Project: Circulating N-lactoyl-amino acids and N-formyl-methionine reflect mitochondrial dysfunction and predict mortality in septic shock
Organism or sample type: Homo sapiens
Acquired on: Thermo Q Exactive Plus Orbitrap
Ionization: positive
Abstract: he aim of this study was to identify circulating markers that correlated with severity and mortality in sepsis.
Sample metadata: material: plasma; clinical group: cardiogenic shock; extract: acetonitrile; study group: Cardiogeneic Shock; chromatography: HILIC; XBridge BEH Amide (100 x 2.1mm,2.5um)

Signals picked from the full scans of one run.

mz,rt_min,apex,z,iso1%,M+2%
518.874,5.53,2.6e5,-,-,-
504.841,5.53,2.5e5,-,-,-
660.838,5.53,2.5e5,-,-,-
406.845,5.53,2.3e5,-,-,-
420.897,5.53,2.2e5,-,-,-
504.822,5.53,1.4e5,-,-,-
338.002,5.55,1.1e6,-,-,-
539.935,5.55,9.0e5,-,-,-
637.912,5.55,6.0e5,-,-,-
136.947,5.55,5.3e5,-,-,-
735.889,5.55,4.1e5,-,-,-
669.949,5.55,3.8e5,-,-,-
541.933,5.55,3.2e5,-,-,-
639.911,5.55,3.0e5,-,-,-
216.063,5.55,2.7e5,-,-,-
475.992,5.55,2.5e5,-,-,-
247.001,5.55,1.5e5,-,-,-
399.947,5.55,1.2e5,-,-,-
137.048,5.55,1.1e5,-,-,-
275.856,5.55,1.0e5,-,-,-
334.815,5.55,9.9e4,-,-,-
338.888,5.55,8.5e4,-,-,-
403.943,5.57,1.3e6,-,-,-
307.964,5.57,8.3e5,-,-,-
308.984,5.57,5.9e5,-,-,-
501.920,5.57,5.7e5,-,-,-
599.896,5.57,5.1e5,-,-,-
155.041,5.57,4.7e5,-,-,-
175.050,5.57,4.5e5,-,-,-
133.074,5.57,3.4e5,-,-,-
171.030,5.57,3.4e5,-,-,-
136.995,5.57,3.0e5,-,-,-
94.933,5.57,2.5e5,-,-,-
136.964,5.57,1.8e5,-,-,-
323.989,5.57,1.8e5,-,-,-
433.053,5.57,1.4e5,-,-,-
241.095,5.59,1.1e6,-,-,-
203.139,5.59,7.1e5,-,-,-
301.971,5.59,2.8e5,-,-,-
98.926,5.59,2.5e5,-,-,-
338.851,5.59,1.2e5,-,-,-
512.739,5.59,9.2e4,-,-,-
405.079,5.61,6.2e5,-,-,-
412.764,5.61,3.9e5,-,-,-
316.785,5.61,3.1e5,-,-,-
234.840,5.61,2.8e5,-,-,-
474.765,5.61,2.7e5,-,-,-
288.075,5.61,2.6e5,-,-,-
632.760,5.61,2.6e5,-,-,-
94.927,5.61,2.3e5,-,-,-
378.786,5.61,1.7e5,-,-,-
670.715,5.61,1.6e5,-,-,-
111.055,5.61,1.4e5,-,-,-
634.741,5.61,1.1e5,-,-,-
325.985,5.61,1.1e5,-,-,-
96.934,5.61,6.8e4,-,-,-
379.286,5.63,1.2e6,-,-,-
396.022,5.63,1.2e6,-,-,-
203.087,5.63,1.2e6,-,-,-
232.842,5.63,9.9e5,-,-,-
314.787,5.63,9.7e5,-,-,-
276.832,5.63,9.4e5,-,-,-
208.119,5.63,9.4e5,-,-,-
376.788,5.63,5.7e5,-,-,-
201.066,5.63,4.5e5,-,-,-
414.744,5.63,3.6e5,-,-,-
476.744,5.63,3.0e5,-,-,-
278.830,5.63,3.0e5,-,-,-
118.061,5.63,3.0e5,-,-,-
178.951,5.65,7.6e5,-,-,-
77.079,5.65,7.4e5,-,-,-
175.108,5.65,4.6e5,-,-,-
233.933,5.65,3.8e5,-,-,-
176.128,5.65,2.9e5,-,-,-
338.832,5.65,1.9e5,-,-,-
293.954,5.65,1.7e5,-,-,-
370.754,5.65,1.7e5,-,-,-
576.700,5.65,1.5e5,-,-,-
229.118,5.65,1.4e5,-,-,-
146.081,5.65,1.3e5,-,-,-
341.331,5.67,1.2e6,-,-,-
246.237,5.67,1.1e6,-,-,-
102.091,5.67,9.9e5,-,-,-
74.060,5.67,9.7e5,-,-,-
222.940,5.67,7.8e5,-,-,-
172.166,5.67,7.7e5,-,-,-
355.012,5.67,7.7e5,-,-,-
260.896,5.67,4.1e5,-,-,-
197.975,5.67,3.0e5,-,-,-
111.148,5.67,2.7e5,-,-,-
392.967,5.67,2.3e5,-,-,-
333.889,5.67,2.2e5,-,-,-
288.028,5.67,1.7e5,-,-,-
130.086,5.67,1.6e5,-,-,-
84.044,5.67,1.5e5,-,-,-
256.300,5.67,1.5e5,-,-,-
100.112,5.67,1.0e5,-,-,-
168.096,5.67,9.2e4,-,-,-
160.134,5.69,7.2e5,-,-,-
124.087,5.69,6.6e5,-,-,-
103.039,5.69,5.7e5,-,-,-
178.086,5.69,3.2e5,-,-,-
286.033,5.69,3.0e5,-,-,-
199.001,5.69,1.4e5,-,-,-
395.097,5.69,1.3e5,-,-,-
229.155,5.71,1.0e6,-,-,-
130.063,5.71,8.9e5,-,-,-
118.086,5.71,4.5e5,-,-,-
241.155,5.71,3.0e5,-,-,-
204.123,5.71,1.9e5,-,-,-
118.123,5.71,1.2e5,-,-,-
78.046,5.73,1.4e6,-,-,-
76.039,5.73,1.0e6,-,-,-
152.071,5.73,9.9e5,-,-,-
339.038,5.73,3.1e5,-,-,-
137.029,5.75,1.4e6,-,-,-
125.021,5.75,1.3e6,-,-,-
241.999,5.75,1.3e6,-,-,-
257.143,5.75,9.8e5,-,-,-
419.039,5.75,9.0e5,-,-,-
348.100,5.75,8.7e5,-,-,-
182.058,5.75,7.6e5,-,-,-
291.128,5.75,5.7e5,-,-,-
156.042,5.75,4.0e5,-,-,-
176.041,5.75,3.8e5,-,-,-
328.035,5.75,3.7e5,-,-,-
357.157,5.75,3.6e5,-,-,-
128.946,5.75,2.2e5,-,-,-
282.071,5.76,1.3e6,-,-,-
366.012,5.76,1.2e6,-,-,-
391.980,5.76,1.2e6,-,-,-
202.006,5.76,1.2e6,-,-,-
614.028,5.76,1.1e6,-,-,-
554.942,5.76,1.1e6,-,-,-
472.940,5.76,9.5e5,-,-,-
134.019,5.76,8.5e5,-,-,-
128.948,5.76,8.0e5,-,-,-
555.986,5.76,7.9e5,-,-,-
473.983,5.76,7.7e5,-,-,-
389.973,5.76,7.6e5,-,-,-
696.031,5.76,7.4e5,-,-,-
553.980,5.76,6.8e5,-,-,-
718.948,5.76,6.4e5,-,-,-
636.946,5.76,6.3e5,-,-,-
587.957,5.76,5.8e5,-,-,-
75.444,5.76,5.4e5,-,-,-
301.035,5.76,5.2e5,-,-,-
635.982,5.76,5.0e5,-,-,-
298.025,5.76,4.2e5,-,-,-
506.476,5.76,4.0e5,-,-,-
617.500,5.76,3.9e5,-,-,-
575.495,5.76,2.8e5,-,-,-
845.947,5.76,1.4e5,-,-,-
269.018,5.78,1.2e6,-,-,-
813.999,5.78,1.0e6,2,50,-
694.987,5.78,9.4e5,-,-,-
336.986,5.78,8.7e5,-,-,-
546.955,5.78,8.4e5,-,-,-
430.104,5.78,8.0e5,-,-,-
698.981,5.78,5.9e5,-,-,-
669.960,5.78,5.4e5,-,-,-
858.993,5.78,5.1e5,-,-,-
78.106,5.78,4.3e5,-,-,-
763.943,5.78,3.7e5,-,-,-
535.497,5.78,3.6e5,-,-,-
378.062,5.78,3.5e5,-,-,-
582.994,5.78,3.2e5,-,-,-
739.982,5.78,3.0e5,-,-,-
187.080,5.78,3.0e5,-,-,-
166.084,5.78,3.0e5,-,-,-
882.954,5.78,2.4e5,-,-,-
460.066,5.78,2.2e5,-,-,-
542.069,5.78,2.1e5,-,-,-
650.494,5.80,1.4e6,-,-,-
825.980,5.80,1.4e6,-,-,-
691.496,5.80,1.2e6,-,-,-
855.000,5.80,9.8e5,-,-,-
376.967,5.80,8.3e5,-,-,-
575.976,5.80,7.4e5,2,36,-
268.852,5.80,6.1e5,-,-,-
534.975,5.80,6.0e5,2,49,-
776.990,5.80,6.0e5,-,-,-
710.961,5.80,5.9e5,-,-,-
989.985,5.80,5.6e5,-,-,-
867.481,5.80,5.5e5,-,-,-
657.979,5.80,4.8e5,-,-,-
84.556,5.80,4.3e5,-,-,-
833.966,5.80,3.7e5,-,-,-
920.464,5.80,3.7e5,2,84,-
679.515,5.80,3.7e5,-,-,-
640.939,5.80,3.6e5,-,-,-
681.941,5.80,3.5e5,-,-,-
843.520,5.80,3.5e5,-,-,-
751.963,5.80,3.3e5,-,-,-
879.462,5.80,3.2e5,-,-,-
87.218,5.80,3.0e5,-,-,-
147.003,5.80,2.7e5,-,-,-
638.514,5.80,1.9e5,-,-,-
772.997,5.82,1.4e6,1,22,-
638.012,5.82,1.2e6,-,-,-
878.962,5.82,1.2e6,-,-,-
662.475,5.82,1.1e6,-,-,-
720.016,5.82,1.1e6,2,58,-
907.982,5.82,1.0e6,-,-,-
351.024,5.82,9.3e5,-,-,-
350.984,5.82,8.8e5,-,-,-
896.002,5.82,7.7e5,-,-,-
732.498,5.82,7.3e5,-,-,-
432.974,5.82,7.2e5,-,-,-
433.035,5.82,7.2e5,-,-,-
172.980,5.82,7.1e5,-,-,-
616.978,5.82,6.9e5,-,-,-
785.479,5.82,6.8e5,-,-,-
960.965,5.82,6.5e5,-,-,-
500.992,5.82,5.9e5,-,-,-
826.481,5.82,5.8e5,-,-,-
269.148,5.82,5.3e5,-,-,-
674.956,5.82,5.2e5,-,-,-
937.004,5.82,4.9e5,2,69,-
855.503,5.82,4.4e5,-,-,-
908.483,5.82,3.9e5,-,-,-
664.997,5.82,3.5e5,-,-,-
505.954,5.82,3.3e5,-,-,-
87.749,5.82,2.7e5,-,-,-
108.249,5.82,2.3e5,-,-,-
597.512,5.82,2.0e5,-,-,-
129.003,5.82,1.9e5,-,-,-
703.476,5.84,9.9e5,-,-,-
268.975,5.84,6.8e5,-,-,-
802.020,5.84,6.5e5,2,66,-
773.499,5.84,6.1e5,2,51,-
381.079,5.84,5.9e5,-,-,-
105.004,5.84,5.3e5,-,-,-
884.021,5.84,5.0e5,-,-,-
514.968,5.84,4.5e5,-,-,-
269.049,5.84,3.5e5,-,-,-
268.848,5.84,3.3e5,-,-,-
532.981,5.84,2.8e5,-,-,-
333.139,5.86,9.4e5,-,-,-
949.485,5.86,3.7e5,2,143,-
269.027,5.86,3.1e5,-,-,-
529.010,5.88,9.4e5,-,-,-
128.949,5.88,8.5e5,-,-,-
186.984,5.88,7.5e5,-,-,-
622.996,5.88,7.2e5,-,-,-
581.992,5.88,7.0e5,-,-,-
418.989,5.88,6.9e5,-,-,-
789.022,5.88,6.7e5,-,-,-
511.970,5.88,5.4e5,-,-,-
499.989,5.88,4.4e5,-,-,-
880.984,5.88,3.0e5,-,-,-
715.957,5.88,3.0e5,-,-,-
592.953,5.88,2.9e5,-,-,-
244.954,5.88,2.9e5,-,-,-
105.002,5.88,2.7e5,-,-,-
123.003,5.88,2.6e5,-,-,-
269.035,5.88,2.5e5,-,-,-
268.958,5.88,2.5e5,-,-,-
439.925,5.88,2.1e5,-,-,-
747.001,5.88,2.0e5,-,-,-
745.624,5.88,1.9e5,-,-,-
938.007,5.88,1.6e5,-,-,-
461.011,5.90,1.3e6,-,-,-
84.044,5.90,1.2e6,-,-,-
152.032,5.90,1.1e6,-,-,-
207.014,5.90,1.0e6,-,-,-
543.014,5.90,1.0e6,-,-,-
707.020,5.90,9.9e5,-,-,-
765.062,5.90,9.4e5,-,-,-
570.012,5.90,8.5e5,2,40,-
611.013,5.90,7.4e5,-,-,-
540.991,5.90,7.1e5,-,-,-
441.094,5.90,6.8e5,-,-,-
652.015,5.90,6.4e5,-,-,-
847.065,5.90,5.7e5,-,-,-
459.031,5.90,5.0e5,-,-,-
593.973,5.90,4.8e5,-,-,-
371.020,5.90,4.6e5,-,-,-
253.015,5.90,4.5e5,-,-,-
734.019,5.90,4.1e5,-,-,-
541.034,5.90,3.5e5,-,-,-
675.976,5.90,3.1e5,-,-,-
716.977,5.90,2.8e5,-,-,-
838.963,5.90,1.8e5,-,-,-
436.012,5.92,2.7e5,-,-,-
282.044,5.94,6.3e5,-,-,-
364.047,5.94,6.2e5,-,-,-
110.071,5.94,4.0e5,-,-,-
961.466,5.94,2.6e5,-,-,-
313.143,5.94,1.7e5,-,-,-
212.100,5.96,7.6e5,-,-,-
186.981,5.96,4.1e5,-,-,-
587.000,5.96,3.9e5,-,-,-
446.049,5.96,3.5e5,-,-,-
528.053,5.96,3.2e5,-,-,-
212.972,5.96,2.7e5,-,-,-
610.055,5.96,2.5e5,-,-,-
109.060,5.97,1.3e6,-,-,-
399.033,5.97,1.0e6,-,-,-
232.017,5.97,1.0e6,-,-,-
340.991,5.97,9.2e5,-,-,-
481.036,5.97,8.1e5,-,-,-
257.009,5.97,7.7e5,-,-,-
563.039,5.97,6.8e5,-,-,-
106.050,5.97,6.8e5,-,-,-
422.994,5.97,6.5e5,-,-,-
396.023,5.97,5.7e5,-,-,-
478.026,5.97,5.6e5,-,-,-
104.986,5.97,4.7e5,-,-,-
504.998,5.97,3.9e5,-,-,-
645.042,5.97,3.4e5,-,-,-
241.154,5.97,2.9e5,-,-,-
187.013,5.97,2.5e5,-,-,-
551.952,5.97,2.5e5,-,-,-
203.053,5.97,2.4e5,-,-,-
669.003,5.97,2.1e5,-,-,-
442.950,5.97,1.7e5,-,-,-
155.043,5.99,1.0e6,-,-,-
341.031,5.99,8.5e5,-,-,-
133.061,5.99,7.9e5,-,-,-
259.028,5.99,6.9e5,-,-,-
756.459,5.99,5.9e5,2,49,-
337.981,5.99,5.4e5,-,-,-
709.895,5.99,4.9e5,-,-,-
268.971,5.99,4.3e5,-,-,-
505.037,5.99,3.6e5,-,-,-
226.999,5.99,3.5e5,-,-,-
560.029,5.99,3.4e5,-,-,-
423.033,5.99,3.3e5,-,-,-
175.006,5.99,3.3e5,-,-,-
419.983,5.99,2.9e5,-,-,-
281.009,5.99,2.9e5,-,-,-
128.962,5.99,2.7e5,-,-,-
362.095,6.01,9.0e5,-,-,-
296.066,6.01,6.1e5,-,-,-
109.026,6.01,5.3e5,-,-,-
184.074,6.01,5.3e5,-,-,-
645.434,6.01,4.6e5,-,-,-
932.446,6.01,2.6e5,-,-,-
239.064,6.03,6.7e5,-,-,-
332.106,6.03,5.4e5,-,-,-
414.108,6.03,4.5e5,-,-,-
874.403,6.03,2.1e5,-,-,-
176.041,6.03,1.6e5,-,-,-
738.917,6.05,1.0e6,-,-,-
239.014,6.05,7.8e5,-,-,-
261.046,6.05,7.0e5,-,-,-
217.082,6.05,7.0e5,-,-,-
187.008,6.05,5.0e5,-,-,-
563.431,6.05,4.8e5,-,-,-
873.901,6.05,4.8e5,-,-,-
955.904,6.05,4.4e5,-,-,-
996.906,6.05,4.1e5,-,-,-
481.429,6.05,4.0e5,-,-,-
106.971,6.05,3.8e5,-,-,-
186.909,6.05,3.5e5,-,-,-
169.980,6.05,2.4e5,-,-,-
669.395,6.05,2.4e5,-,-,-
610.852,6.05,2.1e5,-,-,-
272.957,6.05,2.0e5,-,-,-
128.959,6.07,1.1e6,-,-,-
791.899,6.07,4.9e5,-,-,-
356.913,6.07,4.6e5,-,-,-
292.977,6.07,3.7e5,-,-,-
378.921,6.07,3.7e5,-,-,-
140.068,6.07,3.2e5,-,-,-
926.883,6.07,2.6e5,-,-,-
938.863,6.07,2.1e5,-,-,-
730.893,6.07,2.0e5,-,-,-
159.076,6.09,1.2e6,-,-,-
586.891,6.09,1.1e6,-,-,-
296.009,6.09,1.0e6,-,-,-
378.062,6.09,7.0e5,-,-,-
460.924,6.09,6.7e5,-,-,-
253.999,6.09,6.5e5,-,-,-
548.079,6.09,6.0e5,-,-,-
296.060,6.09,5.5e5,-,-,-
542.927,6.09,4.8e5,-,-,-
630.082,6.09,3.9e5,-,-,-
460.015,6.09,2.8e5,-,-,-
812.897,6.09,2.3e5,-,-,-
171.149,6.09,2.1e5,-,-,-
88.076,6.09,1.8e5,-,-,-
438.916,6.11,9.4e5,-,-,-
504.888,6.11,7.9e5,-,-,-
466.076,6.11,6.2e5,-,-,-
646.912,6.11,6.0e5,-,-,-
439.925,6.11,5.2e5,-,-,-
627.892,6.11,4.9e5,-,-,-
482.906,6.11,4.3e5,-,-,-
333.956,6.11,3.9e5,-,-,-
762.877,6.11,3.6e5,-,-,-
428.124,6.11,3.4e5,-,-,-
340.882,6.11,3.4e5,-,-,-
967.886,6.11,3.2e5,-,-,-
692.854,6.11,3.0e5,-,-,-
680.874,6.11,2.8e5,-,-,-
844.881,6.11,2.7e5,-,-,-
598.871,6.11,2.6e5,-,-,-
856.862,6.11,2.5e5,-,-,-
